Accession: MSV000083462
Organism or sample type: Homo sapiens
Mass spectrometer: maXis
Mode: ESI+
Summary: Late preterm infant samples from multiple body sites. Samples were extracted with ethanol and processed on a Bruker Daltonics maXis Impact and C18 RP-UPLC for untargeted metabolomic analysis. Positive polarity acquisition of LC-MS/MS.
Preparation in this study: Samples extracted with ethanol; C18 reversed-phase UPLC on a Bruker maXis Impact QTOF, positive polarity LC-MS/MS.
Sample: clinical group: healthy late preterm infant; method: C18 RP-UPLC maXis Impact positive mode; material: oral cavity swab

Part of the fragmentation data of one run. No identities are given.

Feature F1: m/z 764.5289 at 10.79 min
764.531 1000
737.505 107
438.290 100
496.330 100
409.270 90
679.459 86
525.356 77
554.380 76
467.310 73
447.293 71
505.334 68
389.252 67
175.131 66
117.091 65
563.379 62
233.174 61
525.859 58
438.797 48

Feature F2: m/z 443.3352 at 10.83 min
443.336 1000
315.100 96
389.164 66
179.071 56
333.109 42
441.315 40
259.036 40

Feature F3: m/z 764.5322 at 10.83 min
764.532 1000
438.291 145
496.332 130
467.310 125
737.502 106
409.269 104
447.292 103
554.372 94
679.467 88
117.091 84
233.177 81
563.382 81
467.815 78
186.126 73
496.830 69
525.350 68
554.878 67
175.131 66

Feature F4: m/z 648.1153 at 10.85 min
648.112 1000
337.106 675
447.296 74
563.383 73
117.092 69
438.290 69
409.265 68
621.422 68
389.258 56
467.313 55
505.333 53
496.331 52
232.110 50
186.126 50
115.075 44
380.246 44
338.106 42
503.323 37

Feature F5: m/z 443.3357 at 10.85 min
443.336 1000
389.171 100
441.331 55
259.040 52
333.105 50
315.101 44

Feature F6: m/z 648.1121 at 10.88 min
648.112 1000
337.105 274
447.293 94
621.422 73
563.381 69
389.252 63
409.269 61
438.290 60
505.335 58
117.092 51
467.310 49
496.330 45
175.133 41
186.124 40
380.246 35
313.201 34
338.112 34
380.749 30

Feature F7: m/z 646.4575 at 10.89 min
337.106 1000
447.291 580
621.420 523
389.250 470
563.382 467
438.292 461
505.340 436
117.091 430
467.311 423
409.266 381
380.245 349
175.131 338
525.355 290
380.750 282
496.336 257
233.178 228
313.197 221
467.811 220

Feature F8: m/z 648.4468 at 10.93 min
648.446 1000
337.105 157
447.295 66
389.250 64
505.336 60
621.422 58
563.376 51
438.288 43
409.269 43
467.309 42
380.246 32
117.090 32
525.353 32
496.334 30
351.226 28
338.107 27
371.241 25
409.771 24

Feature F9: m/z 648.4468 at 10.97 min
648.445 1000
337.105 153
447.293 82
505.338 57
621.422 52
389.251 49
117.092 47
409.267 42
467.309 42
563.379 40
438.292 40
496.333 38
380.247 35
175.131 31
351.227 29
313.199 28
157.104 28
525.353 27

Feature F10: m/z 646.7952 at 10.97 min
337.105 1000
447.294 905
505.337 832
621.419 756
389.253 716
438.289 657
467.309 631
563.379 548
117.091 489
409.270 455
496.331 438
380.246 390
175.132 358
186.125 356
525.353 326
351.226 311
331.208 275
622.421 243

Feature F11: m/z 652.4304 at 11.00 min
337.105 1000
649.114 670
648.779 549
649.451 306
338.111 239
648.444 152
649.782 80
307.105 66
621.427 60
232.111 57
365.146 53
174.072 49
563.377 47
505.341 44
203.092 42
539.275 41

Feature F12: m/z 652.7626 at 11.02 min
337.104 1000
649.115 340
649.448 257
338.107 237
649.784 96
423.191 77
563.383 73
307.100 70
203.093 64
621.424 56
648.784 56
447.300 55
174.070 54
505.348 50
249.059 45
261.134 45
251.058 45
389.258 44

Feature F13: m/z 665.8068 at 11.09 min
467.308 1000
117.091 951
621.416 890
447.293 708
505.336 647
157.105 642
409.269 639
496.330 625
438.293 604
389.250 555
563.376 552
525.354 518
380.249 512
99.083 506
663.462 462
467.811 407
203.089 324
554.872 315

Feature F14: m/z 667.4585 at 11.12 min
667.460 1000
447.296 133
389.250 94
409.268 91
438.292 84
621.421 80
505.337 62
467.314 59
563.384 58
380.246 52
117.089 51
438.790 48
525.358 44
313.200 43
115.075 38
157.123 37
496.331 36
409.772 35

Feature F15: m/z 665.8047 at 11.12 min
467.312 1000
505.338 823
621.421 804
563.375 786
447.295 721
409.268 632
117.091 565
175.134 472
380.245 445
438.291 445
663.470 436
409.776 433
99.080 420
496.332 406
506.337 382
351.728 341
351.224 332
554.375 323

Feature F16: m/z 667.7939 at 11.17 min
667.795 1000
505.335 74
438.291 71
447.294 70
621.422 66
409.270 65
117.091 60
389.253 54
380.246 54
563.380 53
467.313 48
438.791 43
496.333 38
467.811 35
175.131 34
351.226 33
525.354 32
313.201 31

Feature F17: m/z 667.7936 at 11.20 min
667.794 1000
438.290 68
389.250 67
447.293 66
621.424 64
467.309 60
505.335 59
563.377 55
409.270 54
117.091 52
496.335 49
525.354 37
313.200 35
380.243 33
380.754 26
175.134 25
622.423 24
409.771 24

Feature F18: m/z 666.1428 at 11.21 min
389.251 1000
447.296 889
505.336 783
563.374 735
409.269 669
438.293 621
621.417 615
117.090 498
525.356 489
467.311 467
496.332 429
380.246 405
175.133 365
186.124 340
233.175 326
313.199 305
554.372 296
409.766 292

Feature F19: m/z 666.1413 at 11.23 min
447.296 1000
389.251 780
621.421 684
505.337 654
438.288 635
467.310 546
563.378 546
409.269 540
117.091 481
175.133 456
525.353 434
496.334 410
380.248 402
186.125 385
467.810 343
438.793 318
313.198 309
351.228 305

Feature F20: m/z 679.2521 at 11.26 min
365.137 1000
337.105 559
366.139 244
338.109 86

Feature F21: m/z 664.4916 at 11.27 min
447.295 1000
505.336 952
117.092 940
409.270 849
389.252 832
621.421 695
563.376 654
467.310 601
438.289 575
380.246 523
175.132 517
496.334 510
525.353 465
313.201 429
331.209 388
438.795 381
186.123 353
380.747 317

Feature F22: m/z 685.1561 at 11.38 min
505.339 1000
467.308 983
438.289 964
447.293 935
563.381 771
621.424 767
680.468 711
496.328 675
467.811 643
175.133 626
380.249 561
389.248 547
679.457 544
409.270 485
554.379 469
409.776 456
525.352 452
429.291 423

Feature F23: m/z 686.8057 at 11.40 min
686.803 1000
438.292 87
467.310 87
679.464 85
505.336 84
563.381 69
117.092 65
389.250 62
447.292 62
621.419 60
496.331 58
409.269 55
380.252 43
409.762 41
680.470 40
438.797 39
525.349 38
313.204 35

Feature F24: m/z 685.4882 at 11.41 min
447.295 1000
505.335 930
117.090 855
467.311 770
679.459 700
389.253 649
409.268 644
621.416 636
563.379 544
496.331 505
438.290 498
157.122 386
380.242 381
186.124 371
525.858 368
438.795 366
351.227 353
496.834 327

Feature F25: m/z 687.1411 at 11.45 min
687.140 1000
438.290 89
409.268 80
447.292 69
679.461 66
621.419 65
467.310 59
389.254 57
117.091 57
380.245 54
496.332 52
563.375 50
175.133 48
505.335 46
467.811 39
496.834 38
438.786 31
380.756 29

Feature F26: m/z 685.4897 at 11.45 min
117.092 1000
505.336 979
409.268 939
389.250 924
563.380 903
447.296 784
621.423 769
467.308 753
679.460 730
438.292 688
175.133 668
496.337 608
467.814 553
525.358 525
409.771 450
157.104 444
186.126 425
380.249 405

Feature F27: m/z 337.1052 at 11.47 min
337.105 1000
335.182 126
164.993 35

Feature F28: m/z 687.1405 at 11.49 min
687.140 1000
438.291 65
679.461 64
505.338 62
467.310 61
496.331 60
447.295 56
409.266 52
117.091 48
389.252 47
563.377 46
621.420 46
186.125 36
380.246 36
525.352 32
175.133 30
233.175 29
438.794 28

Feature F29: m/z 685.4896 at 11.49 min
438.288 1000
679.463 934
447.293 847
389.253 818
505.332 796
467.311 793
563.379 703
409.268 692
621.420 670
175.132 655
380.247 650
117.092 648
409.769 471
331.207 462
438.789 432
496.334 428
351.227 396
467.813 362

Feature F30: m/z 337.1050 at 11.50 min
337.104 1000
335.184 206
115.967 44

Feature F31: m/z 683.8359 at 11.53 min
389.252 1000
505.333 971
447.293 933
438.291 829
679.463 808
563.379 807
409.267 791
117.092 753
621.422 735
467.313 718
380.246 667
496.332 624
175.132 555
366.140 488
525.352 464
467.814 430
496.836 408
186.124 372

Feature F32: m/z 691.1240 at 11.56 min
687.476 1000
687.809 673
688.141 384
687.140 127
688.480 120

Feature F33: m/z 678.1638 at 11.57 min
365.137 1000
337.104 511
366.141 251
338.110 101
409.271 100
447.297 100
438.286 99
389.253 96
496.331 84
380.243 83
505.337 83
467.815 71
186.123 70
117.090 68
467.309 67
563.377 65
496.833 59
438.788 52

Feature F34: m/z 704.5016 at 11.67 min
365.135 1000
366.139 159
467.307 134
447.291 81
505.328 72
679.457 69
563.390 64
389.245 49
351.229 48
313.201 45
409.266 45
331.203 41

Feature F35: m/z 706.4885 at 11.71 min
706.488 1000
365.134 927
366.140 170
117.092 78
467.312 78
409.268 71
447.299 67
505.336 63
367.139 61
679.461 53
496.334 53
186.124 49
438.291 49
621.429 44
115.075 40
380.247 39

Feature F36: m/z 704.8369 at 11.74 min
365.136 1000
496.331 250
679.456 222
409.265 212
117.090 200
366.137 187
621.422 187
438.290 167
447.291 166
389.252 161
186.124 154
175.132 154
505.336 153
467.312 140
380.246 128
563.379 114
554.377 108
233.173 107

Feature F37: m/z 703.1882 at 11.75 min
365.136 1000
447.293 344
438.286 264
496.332 258
679.462 258
525.355 245
117.090 236
389.252 194
467.308 194
380.241 175
175.132 170
438.791 168
505.334 150
496.827 150
621.421 147
186.122 144
563.381 142
409.267 131

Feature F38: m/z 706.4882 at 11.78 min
706.488 1000
365.136 374
409.270 92
496.330 80
438.288 79
447.293 73
366.140 72
621.421 64
438.791 63
505.336 62
117.090 59
679.460 58
563.379 53
175.132 53
389.249 52
380.248 50
467.310 49
525.347 44

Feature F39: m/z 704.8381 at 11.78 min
365.136 1000
438.288 279
366.136 226
679.467 220
563.376 198
447.294 193
409.268 191
467.310 190
389.252 189
496.328 181
621.422 172
175.132 152
117.090 144
380.245 144
496.833 143
467.811 114
505.336 113
525.351 111

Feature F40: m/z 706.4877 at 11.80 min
706.488 1000
365.135 230
409.266 74
467.309 62
447.296 56
438.289 56
679.461 54
389.247 53
505.335 46
496.330 43
525.350 42
563.373 41
621.420 37
366.140 35
438.790 34
186.124 31
380.247 29
467.812 29

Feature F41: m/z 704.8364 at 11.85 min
365.136 1000
447.292 468
438.286 386
621.421 356
563.376 336
409.267 320
496.332 316
679.463 307
505.336 295
117.091 286
467.311 278
389.249 241
467.810 222
175.132 217
409.768 206
438.793 206
380.246 199
525.354 176

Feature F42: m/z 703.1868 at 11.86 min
365.136 1000
467.310 779
447.292 705
438.289 697
621.417 639
409.267 622
389.251 579
505.334 571
563.378 546
496.329 544
679.464 532
525.354 497
117.090 473
467.812 454
175.132 424
157.103 399
380.247 397
351.229 320

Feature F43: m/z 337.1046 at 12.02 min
337.105 1000
335.181 208

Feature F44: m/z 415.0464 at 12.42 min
149.059 1000
105.033 460
283.026 315
238.998 212
150.984 136
212.983 107
195.009 90
150.064 77
168.995 77
265.014 61
230.991 41

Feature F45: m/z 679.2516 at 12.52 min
365.135 1000
337.104 534
366.140 204
338.107 121
